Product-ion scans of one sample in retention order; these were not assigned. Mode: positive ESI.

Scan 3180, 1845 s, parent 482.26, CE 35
strong (>30%): 285.29 429.16 446.14 447.11 464.20
medium (5-30%): 320.22 324.98 366.19 396.21 400.50 401.33 421.80 436.26 438.40 440.63 464.93 467.72 473.13

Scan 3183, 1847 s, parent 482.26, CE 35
strong (>30%): 285.20 429.21 447.09 464.35
medium (5-30%): 252.11 320.14 357.96 378.40 400.51 401.23 416.27 441.12 445.59 458.57 463.67 465.32 472.80 473.72

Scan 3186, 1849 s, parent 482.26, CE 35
strong (>30%): 285.16 429.29 436.30 447.22 464.34
medium (5-30%): 307.12 320.19 350.54 400.97 411.10 422.01 438.18 441.07 446.37 455.30 459.17 465.36 473.08

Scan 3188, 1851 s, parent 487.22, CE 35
strong (>30%): 325.21
medium (5-30%): 203.17 251.20 259.06 307.12
weak (<5%): 326.29

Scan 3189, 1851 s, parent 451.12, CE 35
strong (>30%): 289.14 407.28
medium (5-30%): 203.21 252.50 331.35 370.27 385.13 393.26 406.66 433.06
weak (<5%): 297.23 361.27 365.15 389.14 397.17 405.07

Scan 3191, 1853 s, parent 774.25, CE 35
strong (>30%): 285.09 327.22 351.13 369.23 375.15 393.13 455.11 473.08 497.00
medium (5-30%): 303.15 309.14 437.06 479.09 509.07 539.12 581.18 599.12 685.16

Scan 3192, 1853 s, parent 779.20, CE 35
strong (>30%): 531.18 691.22 735.18
medium (5-30%): 487.22 693.22
weak (<5%): 649.28

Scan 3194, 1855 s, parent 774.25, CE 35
strong (>30%): 285.18 327.23 351.12 369.16 375.23 393.25 473.03 479.05 497.06
medium (5-30%): 303.19 309.10 437.18 455.17 509.01 521.08 539.12 599.23 685.13

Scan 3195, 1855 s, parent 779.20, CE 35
strong (>30%): 531.19 691.21 735.20
medium (5-30%): 487.22 649.25 693.19

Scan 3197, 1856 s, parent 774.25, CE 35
strong (>30%): 285.18 309.22 327.15 351.18 369.14 375.16 393.15 473.10 497.02
medium (5-30%): 303.12 437.08 455.17 479.01 509.08 539.04 581.14 599.22 685.05

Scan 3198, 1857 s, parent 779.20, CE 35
strong (>30%): 531.27 691.25 735.20
medium (5-30%): 487.17 649.32 693.27

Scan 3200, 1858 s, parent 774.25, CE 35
strong (>30%): 285.11 327.19 351.09 369.23 375.21 393.13 473.01 497.09
medium (5-30%): 303.21 309.21 437.09 455.10 479.01 491.06 509.04 581.17 599.24 685.15

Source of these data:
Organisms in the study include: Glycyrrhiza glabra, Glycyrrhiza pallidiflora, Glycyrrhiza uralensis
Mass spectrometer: LTQ-FT (Thermo Fisher Scientific)
Run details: organism: Glycyrrhiza glabra; isolate: KDRI2022_SE34_GG0001; tissue: leaf
Data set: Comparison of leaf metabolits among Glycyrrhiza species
